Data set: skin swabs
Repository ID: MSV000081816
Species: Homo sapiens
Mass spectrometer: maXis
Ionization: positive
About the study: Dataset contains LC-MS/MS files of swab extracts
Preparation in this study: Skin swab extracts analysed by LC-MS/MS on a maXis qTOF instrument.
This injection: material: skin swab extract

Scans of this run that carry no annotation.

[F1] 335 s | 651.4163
101.064[10%]
133.090[11%]
183.118[9%]
195.118[10%]
285.154[11%]
294.119[13%]
307.200[9%]
321.146[7%]
321.182[8%]
330.151[8%]
333.208[8%]
335.217[100%]
336.217[29%]
337.151[8%]
337.176[9%]
339.265[17%]
386.108[9%]
482.222[7%]
581.083[7%]
648.354[9%]
648.436[7%]
649.437[9%]

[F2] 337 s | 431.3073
89.056[74%]
109.099[60%]
113.056[48%]
133.084[47%]
161.092[78%]
193.127[45%]
227.084[59%]
228.122[63%]
237.176[56%]
297.243[57%]
298.235[56%]
317.704[57%]
318.193[51%]
320.076[44%]
349.260[45%]
358.300[52%]
387.153[76%]
389.209[47%]
413.308[100%]
414.300[78%]
429.269[65%]
429.305[54%]

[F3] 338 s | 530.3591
89.058[6%]
130.094[6%]
133.081[5%]
138.096[4%]
147.087[4%]
176.117[5%]
194.128[5%]
249.041[6%]
261.809[7%]
278.151[5%]
305.155[4%]
321.128[5%]
383.727[6%]
404.226[6%]
448.344[4%]
473.152[4%]
515.391[4%]
527.321[6%]
527.797[6%]
528.350[6%]
528.410[8%]
530.366[100%]

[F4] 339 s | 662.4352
90.092[13%]
109.097[12%]
131.070[18%]
133.081[13%]
134.086[24%]
139.154[17%]
177.112[18%]
199.128[17%]
219.118[13%]
253.209[51%]
254.215[18%]
256.261[15%]
262.116[15%]
267.234[16%]
302.087[17%]
333.163[25%]
334.171[13%]
349.259[12%]
355.147[45%]
581.369[36%]
660.489[19%]
662.444[100%]

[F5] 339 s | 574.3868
90.060[20%]
101.075[24%]
133.085[53%]
147.098[30%]
215.098[21%]
240.232[20%]
251.179[21%]
254.248[41%]
263.180[27%]
264.087[28%]
265.172[25%]
272.163[23%]
283.182[29%]
303.234[27%]
319.223[25%]
330.992[25%]
379.204[21%]
531.776[22%]
556.357[26%]
572.336[29%]
572.433[84%]
574.391[100%]

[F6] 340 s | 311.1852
85.098[79%]
91.055[4%]
99.115[23%]
113.129[31%]
121.059[4%]
123.116[5%]
127.146[6%]
139.108[7%]
143.002[21%]
147.117[7%]
159.115[5%]
169.191[21%]
177.127[5%]
191.145[4%]
237.160[4%]
247.204[6%]
253.229[5%]
257.110[5%]
275.197[10%]
293.209[100%]
294.211[33%]
295.220[9%]

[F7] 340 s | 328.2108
85.096[14%]
160.131[9%]
169.188[10%]
169.212[10%]
170.184[9%]
193.110[7%]
203.101[9%]
231.229[79%]
232.231[20%]
239.234[6%]
243.215[8%]
248.258[100%]
269.151[7%]
271.199[10%]
281.158[7%]
292.240[8%]
309.147[7%]
309.242[8%]
311.212[10%]
311.235[11%]
312.222[9%]
326.177[7%]

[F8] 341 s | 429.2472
114.088[21%]
131.083[18%]
181.083[20%]
190.125[18%]
195.120[17%]
225.153[22%]
241.149[20%]
243.161[19%]
269.174[19%]
287.185[43%]
305.210[16%]
327.209[15%]
349.130[100%]
349.290[98%]
350.300[17%]
367.144[41%]
368.157[22%]
385.164[15%]
390.161[29%]
403.261[15%]
411.289[15%]
429.249[17%]

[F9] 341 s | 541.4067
85.097[23%]
95.085[14%]
99.114[44%]
101.057[11%]
103.036[14%]
117.091[16%]
127.143[15%]
129.087[12%]
133.085[21%]
169.192[45%]
170.203[13%]
175.088[13%]
181.020[15%]
184.074[45%]
200.169[14%]
228.143[11%]
228.267[16%]
231.229[100%]
232.238[11%]
311.075[11%]
487.384[14%]
526.333[14%]

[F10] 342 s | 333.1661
95.088[7%]
109.100[8%]
187.112[32%]
187.145[7%]
195.122[9%]
227.140[20%]
235.167[7%]
253.166[8%]
253.211[61%]
254.218[21%]
269.181[8%]
270.187[7%]
271.203[21%]
278.212[7%]
287.204[8%]
289.214[12%]
294.241[12%]
295.229[10%]
297.078[7%]
315.195[100%]
316.197[27%]
317.204[19%]

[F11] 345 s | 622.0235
85.098[6%]
99.114[5%]
124.992[3%]
133.084[3%]
145.080[3%]
169.192[4%]
205.140[4%]
206.143[2%]
231.231[3%]
263.200[3%]
269.939[6%]
311.187[3%]
311.947[4%]
313.175[2%]
319.226[4%]
355.154[3%]
367.144[3%]
475.996[5%]
540.004[11%]
579.356[3%]
620.396[3%]
622.026[100%]

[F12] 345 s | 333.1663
109.100[8%]
113.092[6%]
189.160[8%]
195.115[6%]
201.162[6%]
209.128[7%]
229.190[8%]
231.162[7%]
253.211[100%]
254.212[14%]
259.241[7%]
261.215[6%]
269.183[8%]
271.206[9%]
289.215[15%]
294.234[7%]
299.193[10%]
313.256[10%]
315.195[10%]
317.214[6%]
331.196[11%]
331.256[14%]

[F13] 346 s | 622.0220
89.056[4%]
99.115[8%]
117.089[4%]
142.084[4%]
147.101[4%]
153.100[4%]
169.197[6%]
170.196[4%]
191.094[4%]
229.922[6%]
242.919[4%]
309.943[4%]
315.203[4%]
323.195[4%]
341.205[6%]
356.153[4%]
393.968[5%]
475.991[4%]
540.015[4%]
619.397[4%]
620.380[7%]
622.028[100%]

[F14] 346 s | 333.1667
90.054[7%]
105.066[11%]
131.073[9%]
149.130[9%]
159.115[7%]
171.160[8%]
175.156[6%]
177.112[6%]
178.151[8%]
195.125[8%]
212.153[9%]
252.200[8%]
253.213[100%]
271.201[10%]
272.215[7%]
273.237[7%]
284.266[9%]
288.200[6%]
294.232[10%]
298.187[8%]
315.188[8%]
317.255[6%]

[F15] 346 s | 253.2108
97.090[40%]
109.099[25%]
121.100[45%]
125.096[31%]
139.008[25%]
171.169[36%]
173.132[33%]
191.003[20%]
207.210[20%]
217.177[22%]
235.203[79%]
236.205[29%]
253.210[100%]

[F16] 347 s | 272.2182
90.053[100%]
91.055[9%]
107.082[10%]
121.099[13%]
165.165[9%]
193.151[12%]
202.133[9%]
203.192[10%]
212.096[8%]
227.199[9%]
230.178[6%]
232.181[9%]
237.217[8%]
253.198[9%]
255.165[3%]
255.185[5%]
272.222[37%]

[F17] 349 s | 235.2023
135.116[17%]
137.127[16%]
148.119[23%]
149.129[13%]
149.151[15%]
152.151[17%]
170.118[6%]
177.057[18%]
178.088[26%]
210.006[9%]
217.193[58%]
235.203[100%]

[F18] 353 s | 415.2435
89.054[8%]
100.103[3%]
107.068[73%]
108.070[5%]
135.112[4%]
147.120[3%]
151.105[3%]
157.104[4%]
161.095[4%]
161.136[4%]
187.024[51%]
188.026[10%]
189.026[9%]
205.035[5%]
228.051[4%]
250.246[3%]
275.257[100%]
276.259[10%]
355.212[73%]
356.220[7%]
357.218[5%]
393.149[3%]

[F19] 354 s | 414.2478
107.068[7%]
133.081[3%]
151.093[13%]
187.040[4%]
275.257[5%]
319.282[100%]
320.289[5%]
333.299[3%]
336.310[17%]
355.212[4%]
399.244[2%]

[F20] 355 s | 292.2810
89.057[18%]
99.097[30%]
107.067[21%]
133.085[26%]
151.094[100%]
151.115[16%]
153.129[20%]
159.120[20%]
175.148[23%]
209.109[20%]
215.180[13%]
217.141[18%]
247.205[12%]
274.197[19%]
275.197[16%]
276.160[12%]

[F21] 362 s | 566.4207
124.083[7%]
133.089[6%]
161.121[2%]
177.108[4%]
189.151[2%]
240.195[2%]
240.231[100%]
241.232[12%]
243.214[2%]
385.304[3%]
390.215[2%]
429.315[7%]
487.351[7%]
488.347[3%]
489.366[2%]
522.393[17%]
523.407[4%]
524.411[3%]
538.426[7%]
539.451[3%]
548.442[2%]
566.424[85%]

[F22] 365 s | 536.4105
133.081[3%]
240.229[2%]
254.245[100%]
255.249[23%]
256.250[2%]
452.395[5%]
453.399[3%]
454.395[2%]
492.380[4%]
536.414[34%]

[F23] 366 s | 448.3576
238.158[3%]
254.245[100%]
255.249[22%]
448.359[38%]

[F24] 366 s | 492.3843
89.057[7%]
113.128[4%]
121.106[2%]
161.127[2%]
196.109[3%]
226.086[3%]
241.151[4%]
254.245[100%]
254.313[3%]
255.247[18%]
282.180[4%]
305.161[3%]
381.178[3%]
407.333[15%]
408.327[8%]
409.331[14%]
410.344[6%]
419.175[4%]
448.374[4%]
472.332[5%]
473.357[3%]
492.388[39%]

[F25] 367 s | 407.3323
89.056[31%]
107.082[11%]
133.079[6%]
177.106[29%]
183.180[10%]
187.143[9%]
195.121[9%]
239.146[27%]
241.144[5%]
254.253[10%]
255.241[6%]
256.261[8%]
256.291[10%]
257.243[10%]
262.163[6%]
265.192[7%]
278.091[5%]
331.167[9%]
363.301[8%]
405.180[5%]
405.260[8%]
407.336[100%]

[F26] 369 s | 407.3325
89.061[17%]
103.073[14%]
117.094[13%]
133.087[20%]
135.104[16%]
165.118[14%]
171.122[23%]
212.135[15%]
239.143[12%]
240.161[21%]
247.199[15%]
259.033[17%]
278.218[14%]
281.168[12%]
329.186[18%]
345.155[13%]
356.719[13%]
386.131[12%]
405.176[16%]
405.218[21%]
405.261[33%]
407.333[100%]

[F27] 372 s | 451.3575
85.099[3%]
89.057[3%]
131.107[6%]
133.084[12%]
138.094[3%]
145.121[4%]
169.198[4%]
171.203[4%]
177.113[18%]
186.064[3%]
229.214[8%]
252.934[3%]
257.253[4%]
258.254[5%]
273.242[4%]
275.131[3%]
283.176[6%]
407.340[3%]
408.375[4%]
431.328[3%]
449.289[100%]
451.364[35%]

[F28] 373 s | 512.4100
83.106[5%]
89.055[7%]
97.102[5%]
117.090[5%]
169.194[5%]
177.122[9%]
227.192[6%]
229.213[15%]
283.173[8%]
294.239[6%]
315.837[7%]
386.294[6%]
403.234[5%]
429.317[100%]
430.319[53%]
431.326[8%]
451.356[6%]
495.387[74%]
496.394[11%]
496.440[6%]
508.285[5%]
512.414[84%]

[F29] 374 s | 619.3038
89.058[2%]
117.088[1%]
133.085[4%]
169.191[1%]
177.112[2%]
239.081[1%]
257.244[2%]
265.100[2%]
277.217[1%]
283.112[1%]
301.272[2%]
319.219[1%]
363.245[1%]
371.223[1%]
499.357[10%]
500.364[2%]
539.348[2%]
539.412[25%]
540.416[8%]
541.438[2%]
617.359[1%]
619.308[100%]

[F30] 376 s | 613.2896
89.057[4%]
189.042[7%]
227.204[4%]
233.069[17%]
251.086[3%]
259.078[7%]
277.090[3%]
313.202[6%]
357.225[6%]
375.260[3%]
445.283[4%]
446.288[3%]
489.305[6%]
517.376[5%]
531.385[9%]
532.383[3%]
533.338[24%]
534.346[6%]
535.335[4%]
574.364[3%]
611.376[4%]
613.289[100%]

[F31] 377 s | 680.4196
89.059[3%]
133.084[13%]
177.110[9%]
257.246[5%]
301.273[4%]
539.415[9%]
540.421[2%]
583.443[19%]
584.474[12%]
585.481[3%]
600.466[100%]
601.472[30%]
602.467[6%]
605.426[4%]
678.474[3%]

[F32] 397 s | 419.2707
89.057[4%]
123.113[3%]
133.082[6%]
177.162[3%]
199.091[4%]
209.080[3%]
215.180[3%]
229.208[4%]
254.245[3%]
281.243[4%]
283.257[3%]
293.127[3%]
297.207[3%]
299.200[4%]
313.264[3%]
317.242[3%]
319.204[3%]
356.213[3%]
363.194[4%]
395.172[10%]
417.304[5%]
419.276[100%]

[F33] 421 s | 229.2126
85.098[8%]
89.057[5%]
95.086[5%]
103.074[14%]
107.085[4%]
113.095[4%]
115.063[4%]
139.108[6%]
154.131[6%]
159.135[4%]
159.951[5%]
211.199[4%]
229.214[100%]

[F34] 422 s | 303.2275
105.068[42%]
121.101[31%]
123.114[94%]
135.116[39%]
137.135[21%]
139.112[25%]
147.121[29%]
149.136[31%]
161.129[18%]
167.097[34%]
167.116[17%]
173.129[18%]
197.140[18%]
201.158[34%]
215.129[20%]
238.226[24%]
257.229[100%]
258.227[32%]
260.124[22%]
285.222[36%]
286.214[23%]
301.217[46%]

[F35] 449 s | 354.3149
99.063[31%]
101.070[9%]
113.076[12%]
118.017[8%]
121.066[9%]
147.079[10%]
149.095[7%]
187.155[5%]
221.033[7%]
223.061[8%]
225.200[6%]
233.058[5%]
301.258[11%]
313.293[27%]
317.188[6%]
331.303[97%]
332.303[24%]
335.261[5%]
335.383[6%]
336.305[7%]
347.190[8%]
354.318[100%]

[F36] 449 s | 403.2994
127.108[19%]
149.023[25%]
161.093[13%]
171.135[100%]
172.134[11%]
173.130[12%]
195.059[7%]
198.999[9%]
207.012[20%]
213.162[15%]
251.068[8%]
319.190[11%]
323.168[14%]
326.155[7%]
341.116[7%]
341.289[9%]
366.191[12%]
367.125[19%]
384.331[30%]
385.217[11%]
387.213[11%]
401.762[13%]

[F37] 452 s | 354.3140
85.044[6%]
99.059[14%]
103.071[7%]
113.073[6%]
113.100[7%]
115.056[8%]
118.067[7%]
127.100[6%]
131.086[10%]
139.146[8%]
205.002[6%]
217.189[6%]
252.232[9%]
257.235[6%]
295.254[6%]
295.282[6%]
304.065[5%]
313.290[22%]
331.299[83%]
332.296[15%]
349.314[5%]
354.318[100%]

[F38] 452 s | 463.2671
103.072[3%]
113.138[3%]
132.107[3%]
206.157[2%]
383.144[3%]
383.312[100%]
384.312[22%]
385.327[3%]
447.312[2%]
461.230[2%]
463.271[19%]

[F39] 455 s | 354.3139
77.002[8%]
95.014[17%]
99.061[12%]
101.042[8%]
111.061[11%]
117.073[8%]
129.074[7%]
135.080[10%]
142.065[11%]
147.083[8%]
147.109[9%]
151.090[7%]
192.191[6%]
248.108[6%]
295.274[12%]
313.303[19%]
314.286[15%]
331.302[67%]
332.295[21%]
333.302[10%]
336.310[8%]
354.319[100%]

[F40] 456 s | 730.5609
101.093[6%]
104.075[6%]
125.139[5%]
131.069[5%]
133.062[9%]
133.085[20%]
175.095[6%]
177.112[13%]
215.201[5%]
249.179[4%]
274.238[5%]
343.295[5%]
410.277[5%]
459.334[5%]
491.307[4%]
669.517[13%]
713.528[10%]
727.446[5%]
727.523[7%]
728.921[5%]
728.956[7%]
730.571[100%]

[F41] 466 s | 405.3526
89.055[16%]
129.017[16%]
133.084[25%]
149.013[9%]
195.120[37%]
196.130[15%]
202.170[10%]
249.216[16%]
251.042[18%]
251.135[2%]
336.947[12%]
361.322[11%]
363.201[7%]
403.279[13%]
405.349[100%]

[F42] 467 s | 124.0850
107.065[8%]
115.961[10%]
124.085[100%]

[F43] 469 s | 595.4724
89.058[7%]
99.113[7%]
113.129[20%]
115.074[8%]
117.086[17%]
131.105[12%]
133.084[9%]
171.172[13%]
229.217[14%]
233.170[17%]
258.152[7%]
264.264[7%]
285.193[7%]
287.255[17%]
316.228[7%]
489.338[8%]
515.391[100%]
516.390[43%]
560.472[7%]
561.223[7%]
593.444[9%]
595.465[11%]

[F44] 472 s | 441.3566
103.071[5%]
105.072[5%]
107.082[7%]
109.065[6%]
137.126[5%]
145.105[5%]
175.128[9%]
177.110[4%]
191.177[4%]
203.173[5%]
205.160[5%]
221.175[6%]
245.188[7%]
311.269[4%]
329.273[4%]
355.299[5%]
367.264[4%]
368.380[4%]
423.287[5%]
423.355[7%]
439.330[4%]
441.357[100%]

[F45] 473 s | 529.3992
85.100[4%]
89.056[5%]
115.071[4%]
127.161[5%]
143.103[4%]
173.110[6%]
181.085[4%]
189.158[4%]
279.198[5%]
286.224[5%]
311.158[4%]
319.255[7%]
337.746[4%]
361.208[4%]
384.311[4%]
399.266[5%]
430.681[4%]
484.941[4%]
488.848[4%]
515.218[4%]
527.391[5%]
529.404[100%]

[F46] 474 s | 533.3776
117.088[2%]
161.125[2%]
187.137[2%]
205.144[2%]
215.202[2%]
228.182[2%]
273.168[2%]
313.198[2%]
339.151[2%]
395.261[2%]
400.738[2%]
408.240[2%]
409.954[3%]
461.290[2%]
472.814[2%]
493.829[2%]
497.353[2%]
530.406[14%]
531.087[2%]
531.400[4%]
531.862[3%]
533.378[100%]

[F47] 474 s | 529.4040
81.027[4%]
133.122[3%]
135.079[4%]
145.061[4%]
147.098[3%]
163.995[4%]
191.131[4%]
205.142[4%]
215.124[4%]
261.213[9%]
262.061[3%]
337.110[3%]
367.251[6%]
375.330[4%]
431.259[3%]
447.270[3%]
451.262[4%]
483.356[3%]
511.411[4%]
527.241[3%]
527.381[3%]
529.405[100%]

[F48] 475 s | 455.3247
81.030[34%]
115.111[67%]
117.087[20%]
131.096[22%]
173.152[96%]
175.124[17%]
212.237[17%]
214.150[19%]
215.152[23%]
227.075[18%]
231.193[42%]
234.174[20%]
285.236[17%]
289.233[16%]
302.297[16%]
341.208[26%]
342.223[20%]
357.225[20%]
377.338[17%]
412.244[16%]
453.340[23%]
455.331[100%]

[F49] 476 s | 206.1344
102.052[11%]
163.140[2%]
170.105[16%]
188.122[10%]
189.114[6%]
199.984[6%]
206.136[100%]

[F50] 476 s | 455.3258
139.110[29%]
164.125[23%]
169.057[29%]
173.151[100%]
173.174[32%]
174.156[26%]
175.130[30%]
176.119[39%]
187.145[28%]
201.108[34%]
219.197[23%]
337.274[32%]
348.276[24%]
354.782[24%]
369.248[34%]
372.234[26%]
395.223[28%]
427.286[46%]
453.217[27%]
453.304[48%]
453.336[23%]
453.521[28%]

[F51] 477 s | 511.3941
81.025[7%]
135.077[18%]
147.103[11%]
161.115[9%]
175.108[8%]
175.131[8%]
177.133[7%]
181.076[7%]
185.193[8%]
189.143[7%]
193.118[8%]
205.143[10%]
233.053[7%]
250.176[8%]
261.220[100%]
262.224[52%]
319.267[27%]
320.262[11%]
387.238[9%]
455.224[14%]
509.844[11%]
511.401[31%]

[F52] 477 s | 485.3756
159.067[5%]
177.119[6%]
221.001[7%]
229.123[7%]
238.864[6%]
284.851[3%]
315.286[6%]
318.925[6%]
320.956[4%]
323.264[5%]
393.308[10%]
409.299[6%]
441.337[6%]
443.819[7%]
449.389[8%]
479.205[5%]
482.368[5%]
482.418[5%]
482.534[5%]
483.368[5%]
485.382[100%]

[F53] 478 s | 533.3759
101.057[3%]
126.027[2%]
157.120[2%]
175.147[1%]
186.050[1%]
206.137[1%]
254.242[1%]
286.863[1%]
295.945[1%]
319.762[1%]
417.250[1%]
420.242[1%]
420.372[1%]
427.692[1%]
447.274[4%]
448.264[3%]
495.880[1%]
530.334[2%]
530.409[37%]
531.371[1%]
531.411[12%]
533.380[100%]

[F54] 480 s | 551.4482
103.076[42%]
107.966[40%]
133.082[100%]
162.984[38%]
175.093[57%]
182.993[31%]
184.187[35%]
236.067[34%]
250.910[38%]
297.073[42%]
297.222[36%]
298.342[33%]
357.337[42%]
366.766[35%]
367.270[34%]
372.253[38%]
432.250[35%]
467.186[40%]
475.394[38%]
492.189[40%]
509.288[38%]
535.248[32%]

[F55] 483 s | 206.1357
132.057[12%]
165.099[4%]
170.114[14%]
188.113[4%]
204.192[8%]
206.139[100%]

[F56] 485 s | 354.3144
79.018[2%]
99.060[5%]
101.037[4%]
103.053[2%]
113.077[6%]
117.073[6%]
118.030[4%]
121.066[3%]
129.074[2%]
147.080[5%]
155.124[2%]
170.092[2%]
223.201[3%]
313.289[17%]
315.302[2%]
331.301[61%]
332.303[18%]
333.313[3%]
336.303[3%]
349.320[4%]
352.315[3%]
354.317[100%]

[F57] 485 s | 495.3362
115.111[3%]
117.088[3%]
173.155[4%]
177.187[3%]
191.128[2%]
193.143[3%]
221.127[3%]
223.117[4%]
245.801[3%]
273.792[2%]
297.200[2%]
386.959[3%]
400.798[2%]
409.875[3%]
414.321[3%]
421.264[3%]
424.009[2%]
477.407[3%]
479.373[3%]
493.338[6%]
493.406[3%]
495.338[100%]

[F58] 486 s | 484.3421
81.028[100%]
115.108[56%]
115.129[27%]
117.090[45%]
156.137[25%]
173.152[65%]
174.154[53%]
177.099[33%]
233.170[24%]
268.014[26%]
272.198[52%]
289.238[30%]
289.275[24%]
313.270[24%]
349.261[35%]
371.241[33%]
387.263[29%]
397.788[26%]
428.303[30%]
439.268[49%]
449.154[26%]
482.369[71%]

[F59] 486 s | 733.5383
99.078[6%]
101.058[5%]
108.083[5%]
115.071[6%]
136.091[6%]
162.910[6%]
233.155[6%]
250.191[5%]
309.224[5%]
343.236[5%]
347.887[8%]
491.279[7%]
491.369[6%]
529.305[6%]
650.941[6%]
729.949[5%]
730.469[34%]
730.584[6%]
730.983[39%]
731.472[24%]
731.978[10%]
733.540[100%]

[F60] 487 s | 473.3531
115.072[12%]
115.109[46%]
115.129[11%]
116.143[7%]
117.089[100%]
118.091[15%]
122.013[7%]
152.999[7%]
173.151[56%]
174.152[8%]
175.130[46%]
177.111[8%]
201.162[9%]
203.131[7%]
233.174[32%]
234.174[15%]
309.224[9%]
354.331[10%]
425.299[8%]
471.108[8%]
471.221[7%]
471.357[17%]

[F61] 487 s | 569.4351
103.070[7%]
115.072[10%]
117.084[14%]
127.148[6%]
133.086[7%]
135.078[13%]
158.988[7%]
175.133[14%]
191.138[13%]
193.117[15%]
261.219[100%]
262.220[10%]
283.257[7%]
301.257[9%]
319.259[34%]
320.264[21%]
334.279[7%]
377.302[19%]
395.294[11%]
485.253[8%]
567.046[16%]
569.441[42%]

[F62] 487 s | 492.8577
81.027[74%]
101.093[64%]
117.093[64%]
141.184[58%]
145.081[56%]
157.084[64%]
169.206[76%]
173.150[81%]
174.154[69%]
175.135[97%]
214.159[76%]
233.203[100%]
267.090[64%]
292.181[69%]
313.266[83%]
331.232[84%]
371.247[71%]
397.326[59%]
419.009[57%]
467.853[61%]
477.281[74%]
485.340[81%]

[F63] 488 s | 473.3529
87.041[24%]
97.119[23%]
115.066[17%]
115.109[50%]
117.089[100%]
138.906[30%]
173.155[31%]
174.181[16%]
175.130[66%]
177.115[25%]
215.158[22%]
218.089[18%]
233.177[55%]
288.032[19%]
289.199[15%]
291.214[36%]
292.217[17%]
329.129[16%]
369.376[22%]
375.349[20%]
424.807[16%]
471.359[47%]
